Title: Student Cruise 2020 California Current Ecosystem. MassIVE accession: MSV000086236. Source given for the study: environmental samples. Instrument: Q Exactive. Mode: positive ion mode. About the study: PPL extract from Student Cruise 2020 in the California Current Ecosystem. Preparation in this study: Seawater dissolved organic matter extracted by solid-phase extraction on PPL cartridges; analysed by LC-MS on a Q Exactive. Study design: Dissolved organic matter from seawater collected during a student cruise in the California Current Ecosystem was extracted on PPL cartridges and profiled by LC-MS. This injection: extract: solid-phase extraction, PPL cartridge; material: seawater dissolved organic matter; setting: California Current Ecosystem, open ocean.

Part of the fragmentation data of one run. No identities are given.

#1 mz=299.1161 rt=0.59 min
High, above 20% of base peak: 164.9202	80.9485 | Mid, 5-20%: 299.1169	196.8673	180.8951	138.9065	126.8958	124.8977 | Low, below 5%: 230.9993	82.9455

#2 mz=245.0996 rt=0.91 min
High, above 20% of base peak: 245.0999 | Low, below 5%: 227.1196	227.0833	212.0952	186.1023	185.0932	168.0648	146.0813	144.0659	138.0547	128.0709	126.0555	121.0652	116.0710	111.0441	110.0603	102.0555	98.0605	97.0288	95.0495	84.0814	83.0498	81.0708

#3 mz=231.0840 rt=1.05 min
High, above 20% of base peak: 231.0843 | Low, below 5%: 214.1231	214.0883	213.1247	200.1144	199.1085	199.0576	195.0770	189.1242	172.0983	167.0821	160.0971	154.0868	140.0706	138.0551	130.0865	128.0711	126.0555	124.0764	120.0658	111.0447	110.0606	109.0649	107.0504	98.0606	97.0287	95.0498	93.0706	91.0546	88.0764	86.0970	86.0605	85.0291	84.0812	84.0450	83.0500

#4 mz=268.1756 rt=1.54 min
High, above 20% of base peak: 250.1808	250.1451	240.1359	223.1085	219.0868	209.1287	208.0974	201.0760	194.1549	194.1175	192.1014	187.0608	169.0495	141.0547	138.0914	127.0871	127.0396	118.0701	113.0602	111.0445	110.0608	109.0290	99.0448	97.0293	92.9998	87.0447	85.0291	83.0498	81.0343

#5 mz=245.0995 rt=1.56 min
High, above 20% of base peak: 245.0996 | Low, below 5%: 228.1232	227.1395	213.1248	200.1282	152.0700	146.0817	144.0657	142.0503	140.1070	140.0702	138.0549	128.0711	126.0554	116.0719	111.0442	110.0608	109.0653	100.0216	99.0807	99.0446	97.0289	95.0502	86.0609	84.0813	84.0450	75.0444

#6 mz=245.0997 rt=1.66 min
High, above 20% of base peak: 245.0998 | Low, below 5%: 227.1405	227.0823	213.1242	202.0857	171.1166	170.0810	153.0550	146.9901	146.0812	142.0504	140.1075	140.0706	138.0547	128.0709	124.0765	117.0531	112.0763	111.0444	110.0605	100.0765	99.0446	95.0496	86.8994	86.0965	86.0605	83.0500

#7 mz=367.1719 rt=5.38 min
High, above 20% of base peak: 367.1701 | Mid, 5-20%: 350.1629	349.1657	335.1598	332.1542	331.1927	331.1534	187.1480	177.0906	173.1326	165.0502	145.1012	144.0658	135.0808	129.0736	123.1171	121.0652	107.0859	95.0860	93.0703	81.0705 | Low, below 5%: 335.1022	303.1586	285.1480	271.1329	243.1378	229.1219	171.1171	163.0754	161.0963	131.0859	121.1016	119.0859	109.0654	105.0704	95.0499

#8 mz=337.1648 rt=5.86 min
High, above 20% of base peak: 320.1527	319.1543	305.1494	301.1441	295.1735	291.1601	277.1532	273.1493	259.1338	255.1382	245.1534	241.1213	231.1378	227.1429	217.1216	213.1279	206.1177	203.1068	199.1115	187.1117	185.1321	175.1119	173.0962	171.1171	159.1171	157.1011	145.1013	143.0858	135.0806	133.1017	119.0858	109.0653	107.0860	105.0704	95.0499	93.0705

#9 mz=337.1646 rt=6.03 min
High, above 20% of base peak: 320.1540	319.1544	305.1477	301.1435	291.1598	277.1464	273.1494	259.1317	245.1530	245.1151	241.1220	231.1377	217.1222	213.1275	199.1117	189.0908	187.1125	185.1324	175.1124	173.0960	171.1167	159.1168	159.0809	157.1014	147.0807	145.1013	143.0855	133.1013	123.0806	121.0653	119.0857	109.0653	107.0859	105.0704	95.0498	93.0705

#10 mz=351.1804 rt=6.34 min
High, above 20% of base peak: 351.1841	334.1700	333.1715	319.1603	316.1610	315.1600	305.1761	301.1447	287.1654	273.1495	259.1316	255.1374	245.1539	231.1378	229.1222	227.1429	217.1227	215.1068	213.1278	203.1072	199.1112	189.0912	187.1124	173.0964	171.1168	161.0958	159.1171	157.1013	145.1012	135.0807	133.1016	123.0806	119.0860	109.0653	107.0858	105.0703

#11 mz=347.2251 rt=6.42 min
High, above 20% of base peak: 347.2265 | Mid, 5-20%: 329.1761	329.1396	315.1307	301.1445	283.1694	269.1529	227.1069	213.1271	189.1641	179.1067	171.1173	165.0905	161.0962	157.1011	147.1174	147.0807	145.1034	133.1013	131.0857	123.1171	123.0809	119.0859	109.1016	109.0651	107.0860	105.0704	97.1017	95.0860	95.0498	93.0705	83.0498	81.0706 | Low, below 5%: 199.1115	121.1017	83.0862

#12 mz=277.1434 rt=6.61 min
High, above 20% of base peak: 277.1464	259.1309	245.1279	231.1382	217.1230	217.0981	203.1069	199.1118	189.1272	175.1120	171.1166	157.1010	143.0854 | Mid, 5-20%: 259.1705	221.0803	213.1270	185.1333	185.0964	175.0753	173.0959	161.0961	159.1164	159.0801	147.0806	145.1010	138.0915	133.1012	131.0858	121.0651	119.0859	109.0651	107.0861	105.0700	95.0860	95.0494	93.0704

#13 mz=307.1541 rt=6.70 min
High, above 20% of base peak: 307.1532	289.1782	289.1424	275.1279	271.1677	261.1471	247.1318	245.1535	243.1381	233.1165	231.1377	229.1224	215.1066	205.1210	201.1274	189.1276	187.1117	185.1328	173.0965	171.1169	159.1169	151.0756	145.1012	135.0807	123.0809	119.0859	109.1016	109.0653	107.0860	105.0704	83.0498 | Mid, 5-20%: 173.1325	157.1015	147.0807	133.1014	93.0704

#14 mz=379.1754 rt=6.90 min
High, above 20% of base peak: 379.1713	362.1631	361.2040	361.1613	347.1512	344.1568	343.1538	333.1707	329.1385	319.1534	315.1601	301.1439	297.1484	287.1290	283.1693	283.1336	269.1538	269.1172	255.1378	241.1217	229.1226	227.1072	199.1117	197.1325	189.0906	173.0969	171.1169	161.0962	159.1170	157.1016	147.0805	145.1016	135.0806	119.0859	107.0860	93.0705

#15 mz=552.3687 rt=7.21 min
High, above 20% of base peak: 552.3723 | Mid, 5-20%: 534.1877	517.2452	173.0979	171.1179	161.0974	159.1180	159.0812	157.1025	156.1033	147.0814	145.1024	143.0867	139.0765	133.1021	131.0865	128.1077	123.0813	121.1022	121.0658	119.0861	111.0809	111.0452	110.0975	109.0658	107.0865	105.0707	97.0658	95.0864	95.0501	93.0707	91.0552	87.0446	83.0500	81.0708	79.0551

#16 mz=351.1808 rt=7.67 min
High, above 20% of base peak: 351.1791	334.1717	333.1700	319.1518	316.1624	315.1592	305.1749	301.1436	291.1593	287.1644	273.1490	259.1331	255.1381	245.1540	231.1379	227.1435	217.1226	213.1283	189.1273	185.1324	173.1323	173.0961	171.1168	161.0963	159.1168	157.1010	149.0961	145.1015	133.1014	119.0857	109.0651	107.0860	105.0702	95.0861	93.0704	81.0705

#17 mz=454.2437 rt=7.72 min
High, above 20% of base peak: 454.2490	437.2326	437.1789	422.2456	419.2141	419.1648	405.1923	405.1449	401.1945	391.2197	387.1838	377.1565	373.2040	369.1700	359.1867	359.1474	341.1755	331.1543	327.1594	271.1334	173.0959	171.1171	157.1010	147.0807	145.1014	133.1013	121.0651	119.0859	109.1017	109.0652	107.0859	105.0704	95.0493	93.0704	91.0548	81.0706

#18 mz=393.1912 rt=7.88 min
High, above 20% of base peak: 393.1947	376.1803	375.2266	375.1802	361.1659	358.1735	357.2115	343.1548	329.1764	315.1606	297.1491	283.1335	269.1541	255.1380	215.1073	194.0814	177.0916	173.0959	164.1436	157.1011	149.0971	145.1011	143.0854	135.0808	133.1012	131.0860	123.0806	121.1016	119.0858	109.0654	107.0860	105.0704	95.0858	95.0497	93.0705	81.0707

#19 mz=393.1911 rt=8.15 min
High, above 20% of base peak: 393.1870	376.1800	375.1738	361.1641	343.1539	333.1694	329.1751	315.1595	301.1439	297.1489	283.1335	269.1537	255.1385	241.1225	213.1282	187.1124	185.1324	173.0962	171.1170	161.0965	157.1013	149.0963	149.0235	145.1010	123.0805	122.0321	121.0286	109.1017	109.0652	107.0861	105.0705	95.0862	95.0494	93.0704	83.0498	81.0704

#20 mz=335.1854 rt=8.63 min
High, above 20% of base peak: 335.1841	317.1740	303.1582	257.1537	155.0699 | Mid, 5-20%: 318.1771	289.1783	285.1479	275.1631	243.1382	233.1173	229.1225	215.1428	201.1284	197.1326	187.1117	173.1329	173.0963	171.1170	161.0962	159.1172	159.0806	157.1008	145.1014	135.0809	133.1013	131.0858	121.1015	121.0651	119.0859	107.0859	105.0705	97.0290	95.0861	93.0703	81.0706

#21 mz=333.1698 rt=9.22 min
High, above 20% of base peak: 333.1683	199.1120 | Mid, 5-20%: 315.1963	315.1600	301.1805	301.1438	273.1494	259.1331	255.1744	255.1385	241.1226	231.1388	227.1429	227.1071	213.1275	201.1275	185.1327	173.0959	171.1171	161.0964	159.1171	157.1014	149.0968	145.1017	143.0857	135.0805	133.1014	131.0857	119.0858	109.0653	107.0861	105.0703	95.0861	95.0497	93.0704	81.0706

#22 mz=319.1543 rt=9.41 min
High, above 20% of base peak: 319.1527	305.1388	301.1802	287.1645	287.1284	273.1852	269.1539	259.1693	259.1332	245.1177	241.1588	241.1225	231.1380	227.1438	227.1078	217.1224	213.1273	203.1070	199.1484	199.1120	185.1324	171.1169	161.0962	159.1168	157.1013	145.1013	137.0963	133.1013	131.0856	119.0859	109.1015	109.0650	107.0860	95.0862	93.0704	81.0705

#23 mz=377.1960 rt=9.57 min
High, above 20% of base peak: 377.1938	359.1847	345.1697	327.1590	317.1758	313.1797	299.1642	285.1487	281.1537	271.1694	267.1384	257.1537	243.1377	239.1444	225.1280	215.1066	211.1485	197.1323	183.1171	173.0963	171.1170	169.1010	161.0961	159.1170	157.1014	147.1165	145.1011	133.1013	121.1016	119.0857	107.0859	105.0704	95.0861	95.0497	93.0705	81.0705

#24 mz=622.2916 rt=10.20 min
High, above 20% of base peak: 622.2884	524.3137	184.0737	180.1389	158.0813	149.0966	135.0807	133.1016	121.1016	109.1016	107.0859	105.0703	95.0861	95.0497	93.0705	81.0705 | Mid, 5-20%: 219.1047	191.1071	175.1129	171.1172	167.0706	163.0760	161.0963	159.1169	159.0823	157.1014	147.1168	145.1014	143.0857	131.0855	123.0809	119.0857	91.0547	85.0655	83.0499	79.0550

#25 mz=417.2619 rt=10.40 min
High, above 20% of base peak: 417.2657 | Mid, 5-20%: 385.1960	325.2166	325.1799	189.0911	183.1176	177.0909	173.1336	169.1012	161.0961	159.1170	157.1010	151.0754	147.0806	145.1016	143.0857	137.0966	135.1173	135.0808	133.1016	131.0857	123.1171	123.0807	121.1014	121.0651	119.0860	109.1015	109.0651	107.0859	105.0703	95.0862	95.0498	93.0705	91.0547	81.0707	79.0550

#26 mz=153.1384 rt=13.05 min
High, above 20% of base peak: 153.1387	117.9599	98.0078	89.0025 | Mid, 5-20%: 140.9755	135.9703	130.0169	115.9644	112.0184	101.0116	100.0147	88.0048 | Low, below 5%: 118.9677	110.0170	102.0223	97.0101	79.9970
